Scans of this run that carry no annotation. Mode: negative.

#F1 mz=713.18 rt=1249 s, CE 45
strong (>30%): 713.18
medium (5-30%): 556.18 399.44 369.66 309.90 198.38 176.52 147.11 133.75 131.95 123.23 104.63

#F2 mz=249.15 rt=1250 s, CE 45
strong (>30%): 190.35 121.09 104.47

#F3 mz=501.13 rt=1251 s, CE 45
strong (>30%): 501.13
medium (5-30%): 451.41 420.24 400.62 398.92 380.30 256.02 197.01 178.18 172.26 168.76 168.42 167.20 144.30 126.32 111.64 103.70

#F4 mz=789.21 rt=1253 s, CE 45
strong (>30%): 789.21
medium (5-30%): 625.30 438.35 399.65 320.88 311.52 272.57 268.32 237.40 222.78 143.58 133.08 125.38 122.01 108.76

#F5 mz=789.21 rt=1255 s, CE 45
strong (>30%): 789.21
medium (5-30%): 750.81 644.13 278.24 265.62 247.41 246.09 187.70 179.62 168.91 143.47 137.54 111.43 104.51

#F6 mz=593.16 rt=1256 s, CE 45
strong (>30%): 593.16 530.43 397.11 367.68 275.64 204.54 162.22 158.31 101.63
medium (5-30%): 388.38 326.26 300.65 221.65 219.63 181.52 142.69

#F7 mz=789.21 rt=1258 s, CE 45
strong (>30%): 789.21
medium (5-30%): 723.39 513.82 333.52 314.77 298.51 290.28 232.94 231.09 197.65 189.14 180.54 179.40 165.35 161.37 150.16 104.75 101.82

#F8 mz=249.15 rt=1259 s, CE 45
strong (>30%): 240.04 211.69 188.13 186.21 174.97 167.46 162.57 136.92 116.11 111.75 108.92 103.58 100.29

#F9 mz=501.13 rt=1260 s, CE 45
strong (>30%): 501.13
medium (5-30%): 495.10 467.04 404.92 331.51 251.93 169.34 153.25 146.63 122.90

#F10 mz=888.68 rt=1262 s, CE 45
strong (>30%): 842.67 794.54 790.26 699.14 635.67 516.33 484.05 397.11 367.25 364.91 329.86 278.49 230.19 174.91 159.56 146.12 134.71 133.06 120.39 118.93 115.84 115.36 111.41 108.73

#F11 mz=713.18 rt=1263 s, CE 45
strong (>30%): 713.18 669.19
medium (5-30%): 581.86 577.50 526.91 471.40 420.45 277.43 254.64 169.50 158.19 151.49 145.05 129.53 119.57 117.99 114.41 103.96 103.77 103.18 100.41

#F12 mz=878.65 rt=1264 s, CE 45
strong (>30%): 878.65 842.68 158.72
medium (5-30%): 867.25 852.82 708.94 577.66 433.00 417.38 348.57 339.05 294.04 291.83 215.62 208.84 207.03 192.06 188.82 164.76 121.37 121.22 111.28

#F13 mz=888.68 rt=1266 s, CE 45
strong (>30%): 842.68 123.79
medium (5-30%): 429.64 291.73 257.08 231.71 126.63 115.28 107.28 103.01 102.19

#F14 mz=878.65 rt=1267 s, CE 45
strong (>30%): 878.65 842.67
medium (5-30%): 715.96 642.14 480.49 438.39 377.50 375.93 346.07 288.86 284.21 283.26 258.34 214.85 179.74 153.00 143.41 141.96 138.55 136.08 134.71 130.90 125.53 122.64 110.93 110.86

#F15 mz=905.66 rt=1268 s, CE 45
strong (>30%): 905.67 855.84 714.16 570.52 497.71 462.63 455.78 421.67 403.27 370.97 360.46 343.07 320.51 318.96 293.47 289.12 287.65 278.54 238.24 167.76 153.39 138.12 136.80 115.02 108.88 105.23 102.73

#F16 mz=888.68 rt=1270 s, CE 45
strong (>30%): 842.67
medium (5-30%): 760.98 639.04 510.48 502.33 460.82 417.26 353.78 305.77 267.61 232.73 228.28 177.07 170.59 163.36 129.88 109.77 107.97

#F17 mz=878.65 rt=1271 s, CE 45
strong (>30%): 878.65
medium (5-30%): 472.97 379.80 333.66 328.70 327.47 322.75 287.87 224.75 200.58 199.85 194.85 194.56 179.12 173.16 151.62 146.50 127.26 124.91 123.80 103.90 103.38

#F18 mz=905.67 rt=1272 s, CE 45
strong (>30%): 795.30 733.83 685.08 563.29 489.63 370.67 368.14 305.26 298.62 287.41 286.67 208.42 172.59 155.83 146.35 139.40 127.71 113.10 101.37

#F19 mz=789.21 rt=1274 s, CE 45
strong (>30%): 789.21
medium (5-30%): 706.17 596.21 315.93 306.41 293.81 284.64 243.39 215.78 210.49 208.85 203.85 192.66 190.29 147.28 136.74 126.67 118.22 109.81 109.66

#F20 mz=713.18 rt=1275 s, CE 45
strong (>30%): 713.18
medium (5-30%): 625.23 551.04 505.76 496.76 229.39 170.52 157.00 142.49 141.83 134.31 119.62 113.63

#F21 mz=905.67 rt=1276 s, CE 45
strong (>30%): 812.01 527.85 457.81 393.21 259.93 229.78 215.31 108.95

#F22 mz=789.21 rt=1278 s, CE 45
strong (>30%): 789.21
medium (5-30%): 748.57 697.83 503.37 400.50 387.16 260.61 251.37 240.29 234.00 226.26 196.82 194.79 183.85 164.32 159.80 154.48 148.09 121.67 118.21 113.36 112.79 103.39 101.27 100.90

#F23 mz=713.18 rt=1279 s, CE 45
strong (>30%): 713.18 670.20 669.19
medium (5-30%): 489.19 360.68 289.53 284.53 218.58 200.47 199.31 163.78 159.31 139.97 132.32 115.53 114.83 114.81 110.98

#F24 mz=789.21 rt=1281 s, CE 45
strong (>30%): 789.21
medium (5-30%): 714.94 584.91 414.78 331.74 303.55 280.59 274.14 229.13 187.05 183.17 144.65 119.14 112.42

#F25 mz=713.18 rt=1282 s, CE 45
strong (>30%): 713.18 669.19
medium (5-30%): 681.10 382.11 356.17 323.96 261.24 219.64 214.64 211.58 211.20 130.26 115.40 111.27 105.20

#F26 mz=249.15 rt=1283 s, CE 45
strong (>30%): 249.15 201.78 199.43 196.71 181.19 172.40 170.76 155.17 150.24 126.78 114.21 109.15 102.52

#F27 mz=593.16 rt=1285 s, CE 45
strong (>30%): 593.16 485.54 334.77 299.56 207.88 167.12 147.26
medium (5-30%): 148.29

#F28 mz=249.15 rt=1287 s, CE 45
strong (>30%): 208.85 198.10 197.07 172.35 172.01 160.26 136.14 127.61 107.79

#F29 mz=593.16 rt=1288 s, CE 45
strong (>30%): 593.16 538.63 524.13 485.27 334.25 305.85 303.77 291.38 267.92 177.03 157.49 153.90 142.73 140.05 127.34 125.85 121.52 119.32 114.73 101.79 100.28

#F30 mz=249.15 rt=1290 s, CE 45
strong (>30%): 249.15 224.69 223.84 173.58 165.41 145.54 129.56 125.94 125.70 114.99 112.69 107.73 104.83 102.53

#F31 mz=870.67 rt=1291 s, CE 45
strong (>30%): 839.97 824.65 782.79 765.48 712.20 637.14 630.14 538.15 464.48 393.32 335.46 329.54 281.36 199.46 178.08 167.83 162.71 153.45 130.97 130.79 118.45 116.66 108.73 105.39

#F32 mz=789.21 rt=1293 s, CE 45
strong (>30%): 789.21
medium (5-30%): 724.90 630.88 433.02 403.41 349.38 247.49 235.60 227.55 199.00 169.65 155.96 154.12 127.24 117.43 116.26

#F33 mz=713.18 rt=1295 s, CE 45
strong (>30%): 713.18 669.19
medium (5-30%): 611.37 450.47 420.38 384.70 372.37 322.91 251.08 240.21 210.47 180.44 154.68 134.64 116.58

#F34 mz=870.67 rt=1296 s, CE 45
strong (>30%): 572.43 495.72 492.22 389.77 320.43 310.68 130.14 109.04 102.09

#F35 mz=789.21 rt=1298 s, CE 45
strong (>30%): 789.21
medium (5-30%): 627.92 516.24 505.87 441.70 414.16 405.87 347.37 307.37 254.73 203.93 189.13 185.33 182.37 177.08 177.08 170.15 164.87 151.60 149.74 117.58 109.18 103.76 101.35 100.26

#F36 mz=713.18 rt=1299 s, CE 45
strong (>30%): 713.18 669.18 521.52 466.89 209.75 184.94 176.47 146.07 140.40 132.82 112.76 107.40 106.35 100.40
medium (5-30%): 339.07 328.60 178.48

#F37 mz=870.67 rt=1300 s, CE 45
strong (>30%): 826.07 813.56 703.04 684.20 447.93 320.56 298.66 234.00 178.12 152.22 152.16 149.49 133.98 129.77 127.74

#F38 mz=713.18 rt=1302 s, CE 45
strong (>30%): 713.18 669.20
medium (5-30%): 661.71 655.90 223.99 190.67 187.13 166.38 152.42 130.56 122.21 117.19

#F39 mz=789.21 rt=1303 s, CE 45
strong (>30%): 789.21
medium (5-30%): 495.91 376.06 373.66 368.07 319.34 266.04 204.31 192.92 175.56 142.01 137.79 137.42 137.37 133.91 124.27 116.89 107.96 106.27 100.76 100.62 100.38

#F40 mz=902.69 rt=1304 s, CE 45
strong (>30%): 780.35 596.70 585.03 476.85 460.42 426.00 276.24 196.32 158.61 143.48 141.54 139.18 124.46 120.90 118.60 117.94 109.46 105.71

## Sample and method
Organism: Hevea guianensis
MS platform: Thermo LTQ XL
Material: latex
Method: negative mode, reversed phase C18
This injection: chromatography: Reversed phase; CERI L-column3 C18 Metal-Free column (100 x 2mm, 2µm)
Dataset: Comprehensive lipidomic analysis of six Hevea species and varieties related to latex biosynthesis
